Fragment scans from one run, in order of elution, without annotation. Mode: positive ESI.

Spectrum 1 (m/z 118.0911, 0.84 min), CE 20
dominant [> 33 %] | 72.084

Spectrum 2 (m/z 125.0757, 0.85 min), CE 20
dominant [> 33 %] | 84.048,125.076

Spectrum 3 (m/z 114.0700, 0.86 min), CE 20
dominant [> 33 %] | 70.068,114.070

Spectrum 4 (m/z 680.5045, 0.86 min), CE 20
dominant [> 33 %] | 663.462,664.466
intermediate [8–33 %] | 607.399,608.399,665.454

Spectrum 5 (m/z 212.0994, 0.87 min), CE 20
dominant [> 33 %] | 212.100

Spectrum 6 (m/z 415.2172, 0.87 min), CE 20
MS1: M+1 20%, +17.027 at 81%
dominant [> 33 %] | 119.090

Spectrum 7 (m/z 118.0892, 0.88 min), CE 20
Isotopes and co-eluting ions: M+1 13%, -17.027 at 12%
dominant [> 33 %] | 72.084

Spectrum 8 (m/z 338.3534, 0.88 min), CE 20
dominant [> 33 %] | 90.059,338.348

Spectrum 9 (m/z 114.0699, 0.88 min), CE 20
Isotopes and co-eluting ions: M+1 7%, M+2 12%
dominant [> 33 %] | 70.068,114.070

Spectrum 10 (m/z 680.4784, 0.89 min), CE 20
dominant [> 33 %] | 663.461,664.464
intermediate [8–33 %] | 607.403,608.400,665.476

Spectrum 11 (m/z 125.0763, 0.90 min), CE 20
dominant [> 33 %] | 84.048,125.075

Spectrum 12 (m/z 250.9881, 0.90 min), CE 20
dominant [> 33 %] | 196.971,223.982,241.992

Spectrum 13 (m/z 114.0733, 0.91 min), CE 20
dominant [> 33 %] | 70.068,114.069

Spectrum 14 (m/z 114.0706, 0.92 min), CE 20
dominant [> 33 %] | 70.069,114.070

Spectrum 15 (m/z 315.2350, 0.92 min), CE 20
dominant [> 33 %] | 91.058,315.239

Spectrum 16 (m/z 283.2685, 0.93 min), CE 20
dominant [> 33 %] | 73.032

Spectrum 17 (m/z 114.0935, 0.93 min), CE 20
dominant [> 33 %] | 70.068,114.095

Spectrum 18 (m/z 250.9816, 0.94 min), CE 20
dominant [> 33 %] | 196.972,223.982,241.992

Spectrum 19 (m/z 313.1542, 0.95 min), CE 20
dominant [> 33 %] | 91.057
intermediate [8–33 %] | 149.027,311.206

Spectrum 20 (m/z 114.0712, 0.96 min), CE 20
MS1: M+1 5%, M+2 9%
dominant [> 33 %] | 70.068,114.071

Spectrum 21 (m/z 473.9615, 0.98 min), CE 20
dominant [> 33 %] | 473.963

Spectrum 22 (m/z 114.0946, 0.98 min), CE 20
dominant [> 33 %] | 114.070

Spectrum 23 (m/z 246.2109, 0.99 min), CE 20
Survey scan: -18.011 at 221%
dominant [> 33 %] | 246.215

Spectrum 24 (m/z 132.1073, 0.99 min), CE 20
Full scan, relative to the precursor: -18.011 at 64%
dominant [> 33 %] | 86.099,89.075

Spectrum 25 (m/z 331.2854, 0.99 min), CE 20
dominant [> 33 %] | 91.058
intermediate [8–33 %] | 149.027,271.174

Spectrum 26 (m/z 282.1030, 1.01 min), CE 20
dominant [> 33 %] | 73.032,282.105

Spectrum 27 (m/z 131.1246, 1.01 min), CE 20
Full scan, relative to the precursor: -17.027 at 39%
dominant [> 33 %] | 86.100,89.075,131.122

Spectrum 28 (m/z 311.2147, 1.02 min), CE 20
dominant [> 33 %] | 91.057,149.028

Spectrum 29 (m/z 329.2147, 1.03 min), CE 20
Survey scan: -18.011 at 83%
dominant [> 33 %] | 91.057,149.027

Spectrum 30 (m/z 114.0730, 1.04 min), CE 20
dominant [> 33 %] | 70.068,114.070

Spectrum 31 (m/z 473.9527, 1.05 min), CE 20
dominant [> 33 %] | 473.965

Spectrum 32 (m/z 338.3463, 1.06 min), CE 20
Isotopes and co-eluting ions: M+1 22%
dominant [> 33 %] | 338.349

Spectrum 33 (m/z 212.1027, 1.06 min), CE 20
dominant [> 33 %] | 212.100

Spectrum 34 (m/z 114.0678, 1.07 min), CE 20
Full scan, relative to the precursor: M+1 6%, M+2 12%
dominant [> 33 %] | 114.070,114.094

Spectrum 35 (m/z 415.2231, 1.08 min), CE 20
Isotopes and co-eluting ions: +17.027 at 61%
dominant [> 33 %] | 119.090
intermediate [8–33 %] | 135.086

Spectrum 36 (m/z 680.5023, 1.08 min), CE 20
dominant [> 33 %] | 663.467,664.465
intermediate [8–33 %] | 607.401,608.401,665.465

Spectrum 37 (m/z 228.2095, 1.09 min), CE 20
dominant [> 33 %] | 69.073,81.073,83.089,95.089,109.107

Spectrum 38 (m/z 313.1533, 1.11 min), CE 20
dominant [> 33 %] | 91.058,149.029
intermediate [8–33 %] | 311.206

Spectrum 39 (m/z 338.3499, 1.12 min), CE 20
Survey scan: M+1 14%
dominant [> 33 %] | 90.058,338.346

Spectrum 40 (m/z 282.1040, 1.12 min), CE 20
dominant [> 33 %] | 73.031,282.105

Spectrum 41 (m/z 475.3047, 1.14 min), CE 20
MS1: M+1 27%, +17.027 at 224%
dominant [> 33 %] | 363.177

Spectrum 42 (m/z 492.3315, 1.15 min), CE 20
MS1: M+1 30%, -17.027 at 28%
dominant [> 33 %] | 363.179,419.241,475.305
intermediate [8–33 %] | 364.183,420.246,476.308
minor [≤ 8 %] | 307.117,308.118,421.246,477.314,492.333

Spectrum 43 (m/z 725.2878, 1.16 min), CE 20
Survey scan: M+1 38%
dominant [> 33 %] | 419.244,475.307
intermediate [8–33 %] | 476.312

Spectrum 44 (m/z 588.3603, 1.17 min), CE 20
dominant [> 33 %] | 114.070
intermediate [8–33 %] | 116.074

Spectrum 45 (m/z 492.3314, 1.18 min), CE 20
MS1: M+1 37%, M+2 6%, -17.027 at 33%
dominant [> 33 %] | 363.179,419.242,475.306
intermediate [8–33 %] | 364.182,420.246,476.309
minor [≤ 8 %] | 251.052,307.116,308.119,365.185,421.252,477.312,492.332

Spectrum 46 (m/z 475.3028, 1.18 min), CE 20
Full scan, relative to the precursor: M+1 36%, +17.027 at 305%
dominant [> 33 %] | 307.117,363.179,419.243,475.303
intermediate [8–33 %] | 364.183,420.247

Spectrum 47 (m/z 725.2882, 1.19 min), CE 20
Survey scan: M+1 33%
dominant [> 33 %] | 363.179,419.243,475.305,476.307
intermediate [8–33 %] | 420.238,698.279,725.291

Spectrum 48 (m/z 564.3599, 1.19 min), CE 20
dominant [> 33 %] | 90.058,419.241,475.304,564.356

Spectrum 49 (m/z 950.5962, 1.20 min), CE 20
dominant [> 33 %] | 475.305
intermediate [8–33 %] | 419.243,476.310,950.599
minor [≤ 8 %] | 420.250,473.967,477.310

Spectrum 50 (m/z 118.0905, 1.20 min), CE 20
dominant [> 33 %] | 72.084

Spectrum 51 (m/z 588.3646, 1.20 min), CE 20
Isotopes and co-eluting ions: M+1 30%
dominant [> 33 %] | 114.070
intermediate [8–33 %] | 116.074

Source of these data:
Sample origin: Homo sapiens
Acquired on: Bruker Impact II QqTOF
Method: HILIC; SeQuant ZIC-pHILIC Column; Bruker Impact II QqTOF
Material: serum
Clinical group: compensated NAFLD-related cirrhosis
Run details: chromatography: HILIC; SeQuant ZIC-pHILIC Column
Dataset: Cirrhosis-related metabolomics study
Repository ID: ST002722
